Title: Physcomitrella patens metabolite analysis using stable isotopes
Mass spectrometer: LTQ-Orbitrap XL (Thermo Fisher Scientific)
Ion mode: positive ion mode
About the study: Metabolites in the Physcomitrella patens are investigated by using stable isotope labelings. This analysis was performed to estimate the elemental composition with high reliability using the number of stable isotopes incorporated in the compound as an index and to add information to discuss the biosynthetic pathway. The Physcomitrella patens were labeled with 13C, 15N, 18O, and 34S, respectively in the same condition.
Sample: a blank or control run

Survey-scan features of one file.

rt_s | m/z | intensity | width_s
2355 | 223.097 | 9.9e3 | 16
2355 | 177.055 | 7.7e3 | 13
2358 | 198.413 | 5.9e3 | 44
2358 | 149.023 | 5.6e3 | 28
2358 | 299.258 | 3.8e3 | 41
2358 | 494.332 | 3.8e3 | 28
2358 | 516.281 | 3.7e3 | 54
2360 | 331.002 | 1.0e4 | 16
2360 | 344.316 | 5.3e3 | 221
2360 | 359.299 | 4.9e3 | 46
2360 | 371.207 | 4.2e3 | 18
2360 | 244.191 | 4.0e3 | 44
2360 | 690.406 | 3.9e3 | 16
2360 | 315.180 | 3.5e3 | 34
2360 | 255.123 | 3.4e3 | 85
2363 | 183.138 | 3.8e3 | 101
2363 | 370.222 | 3.6e3 | 26
2368 | 364.248 | 6.2e3 | 16
2368 | 521.315 | 3.9e3 | 70
2368 | 389.236 | 3.5e3 | 23
2368 | 267.268 | 3.4e3 | 47
2376 | 446.311 | 1.4e4 | 695
2376 | 610.380 | 4.2e3 | 13
2376 | 489.325 | 3.8e3 | 23
2376 | 723.481 | 3.5e3 | 16
2378 | 271.190 | 7.0e3 | 49
2378 | 544.348 | 6.8e3 | 242
2378 | 542.333 | 4.3e3 | 44
2378 | 479.305 | 4.1e3 | 62
2378 | 384.238 | 4.0e3 | 23
2378 | 386.217 | 3.7e3 | 28
2378 | 568.333 | 3.4e3 | 57
2383 | 227.201 | 1.2e4 | 16
2383 | 347.170 | 7.3e3 | 10
2383 | 581.345 | 3.8e3 | 20
2383 | 345.191 | 3.6e3 | 26
2389 | 343.248 | 1.0e4 | 38
2389 | 328.285 | 4.7e3 | 44
2389 | 575.503 | 4.6e3 | 101
2389 | 172.153 | 4.3e3 | 93
2391 | 578.354 | 1.5e4 | 687
2391 | 421.317 | 1.4e4 | 13
2391 | 391.109 | 1.1e4 | 281
2391 | 272.222 | 9.3e3 | 23
2391 | 271.189 | 9.0e3 | 106
2391 | 514.301 | 6.2e3 | 250
2391 | 388.306 | 6.0e3 | 111
2391 | 385.222 | 5.9e3 | 455
2391 | 327.180 | 5.1e3 | 436
2391 | 600.374 | 5.0e3 | 49
2391 | 287.149 | 4.9e3 | 201
2391 | 420.314 | 4.9e3 | 31
2391 | 673.480 | 4.7e3 | 188
2391 | 325.237 | 4.7e3 | 15
2391 | 676.390 | 4.6e3 | 18
2391 | 476.249 | 4.6e3 | 56
2391 | 586.359 | 4.5e3 | 56
2391 | 329.232 | 4.5e3 | 85
2391 | 518.369 | 4.4e3 | 15
2391 | 149.023 | 4.3e3 | 18
2391 | 535.331 | 3.9e3 | 49
2391 | 401.253 | 3.9e3 | 28
2391 | 188.622 | 3.8e3 | 51
2391 | 464.249 | 3.7e3 | 70
2391 | 415.233 | 3.4e3 | 20
2394 | 444.296 | 1.3e4 | 546
2394 | 356.280 | 1.2e4 | 284
2394 | 155.107 | 9.8e3 | 933
2394 | 141.091 | 9.3e3 | 812
2394 | 342.264 | 8.0e3 | 49
2394 | 400.269 | 7.8e3 | 494
2394 | 269.138 | 5.0e3 | 178
2394 | 491.341 | 4.3e3 | 46
2394 | 648.359 | 4.2e3 | 31
2394 | 339.235 | 4.1e3 | 38
2394 | 245.138 | 3.8e3 | 28
2396 | 678.406 | 4.8e3 | 33
2396 | 402.212 | 4.3e3 | 20
2396 | 528.353 | 4.1e3 | 72
2396 | 364.269 | 3.9e3 | 20
2396 | 470.311 | 3.9e3 | 67
2396 | 582.348 | 3.6e3 | 13
2396 | 330.290 | 3.4e3 | 59
2399 | 358.249 | 5.8e3 | 38
2399 | 578.317 | 5.5e3 | 509
2399 | 500.286 | 5.4e3 | 334
2399 | 334.186 | 5.3e3 | 318
2399 | 258.206 | 4.8e3 | 41
2399 | 676.427 | 4.7e3 | 154
2399 | 554.317 | 4.2e3 | 31
2399 | 630.385 | 4.1e3 | 31
2399 | 466.265 | 4.1e3 | 54
2399 | 618.421 | 3.8e3 | 41
2399 | 523.331 | 3.4e3 | 20
2401 | 269.211 | 1.2e4 | 46
2401 | 287.222 | 1.1e4 | 13
2401 | 708.417 | 4.2e3 | 33
2404 | 402.321 | 8.4e3 | 287
2404 | 335.223 | 4.1e3 | 25
2404 | 492.353 | 3.8e3 | 18
2404 | 546.291 | 3.7e3 | 33
2404 | 371.207 | 3.5e3 | 23
2404 | 616.406 | 3.3e3 | 18
2409 | 505.320 | 5.6e3 | 443
2409 | 465.289 | 5.3e3 | 64
2409 | 280.129 | 5.1e3 | 248
2409 | 461.294 | 4.5e3 | 98
2409 | 244.191 | 4.4e3 | 99
2409 | 251.164 | 4.3e3 | 56
2409 | 111.080 | 3.6e3 | 20
2411 | 307.248 | 9.3e3 | 20
2411 | 171.102 | 8.6e3 | 645
2411 | 324.274 | 4.5e3 | 13
2414 | 352.306 | 9.7e3 | 20
2414 | 435.278 | 4.1e3 | 13
2414 | 508.275 | 3.7e3 | 31
2414 | 201.112 | 3.6e3 | 46
2417 | 416.337 | 6.0e3 | 90
2419 | 157.086 | 9.1e3 | 558
2419 | 239.128 | 4.8e3 | 113
2419 | 583.206 | 4.3e3 | 36
2419 | 630.385 | 4.1e3 | 13
2419 | 403.233 | 3.6e3 | 49
2422 | 227.164 | 3.6e3 | 13
2422 | 199.133 | 3.6e3 | 38
2424 | 299.222 | 7.5e3 | 59
2424 | 491.305 | 4.5e3 | 28
2430 | 361.241 | 3.5e3 | 15
2432 | 225.061 | 4.2e3 | 15
2432 | 255.232 | 3.8e3 | 23
2432 | 385.258 | 3.7e3 | 13
2432 | 415.233 | 3.7e3 | 31
2435 | 267.123 | 7.7e3 | 13
2435 | 399.238 | 6.5e3 | 255
2435 | 498.306 | 3.8e3 | 13
2437 | 137.132 | 3.8e3 | 41
2437 | 463.273 | 3.4e3 | 15
2440 | 167.107 | 4.4e3 | 98
2440 | 286.201 | 4.3e3 | 108
2442 | 414.249 | 5.7e3 | 344
2442 | 690.406 | 4.9e3 | 57
2442 | 452.286 | 4.0e3 | 90
2442 | 606.421 | 3.4e3 | 36
2445 | 344.270 | 1.4e4 | 67
2445 | 402.285 | 1.0e4 | 624
2445 | 239.164 | 8.4e3 | 753
2445 | 226.155 | 6.0e3 | 267
2445 | 314.233 | 5.5e3 | 33
2445 | 456.296 | 4.7e3 | 118
2445 | 139.112 | 4.7e3 | 250
2445 | 287.149 | 4.7e3 | 41
2445 | 299.258 | 4.7e3 | 44
2445 | 704.421 | 4.5e3 | 23
2445 | 477.289 | 4.4e3 | 39
2445 | 315.180 | 4.4e3 | 99
2445 | 624.359 | 4.0e3 | 23
2445 | 314.269 | 3.9e3 | 46
2445 | 345.191 | 3.8e3 | 23
2445 | 386.217 | 3.7e3 | 55
2445 | 476.249 | 3.6e3 | 26
2445 | 281.211 | 3.5e3 | 36
2445 | 276.181 | 3.5e3 | 18
2445 | 184.003 | 3.4e3 | 36
2445 | 287.185 | 3.4e3 | 31
2450 | 301.285 | 6.0e3 | 13
2453 | 280.126 | 7.9e3 | 286
2453 | 662.375 | 4.8e3 | 108
2453 | 452.249 | 4.1e3 | 51
2453 | 363.293 | 3.6e3 | 15
2453 | 376.197 | 3.5e3 | 34
2455 | 430.280 | 1.6e4 | 671
2455 | 463.310 | 5.2e3 | 92
2455 | 706.401 | 4.1e3 | 44
2455 | 563.362 | 3.5e3 | 51
2458 | 566.317 | 4.3e3 | 147
2458 | 149.023 | 4.3e3 | 54
2458 | 496.312 | 3.5e3 | 36
2458 | 121.101 | 3.4e3 | 39
2458 | 403.252 | 3.3e3 | 15
2460 | 221.190 | 7.3e3 | 18
2460 | 237.148 | 5.2e3 | 676
2460 | 257.175 | 4.5e3 | 124
2463 | 390.111 | 1.3e4 | 419
2463 | 432.332 | 8.1e3 | 158
2463 | 648.359 | 4.0e3 | 33
2465 | 281.123 | 5.5e3 | 286
2465 | 352.157 | 5.5e3 | 15
2465 | 646.416 | 3.9e3 | 23
2465 | 475.310 | 3.6e3 | 23
2468 | 245.138 | 4.0e3 | 36
2471 | 287.185 | 4.1e3 | 18
2476 | 502.301 | 1.2e4 | 617
2476 | 620.400 | 1.1e4 | 55
2476 | 341.196 | 8.1e3 | 630
2476 | 198.413 | 7.6e3 | 127
2476 | 172.977 | 7.3e3 | 227
2476 | 297.206 | 6.8e3 | 191
2476 | 167.055 | 6.5e3 | 333
2476 | 299.185 | 5.5e3 | 317
2476 | 500.286 | 5.1e3 | 63
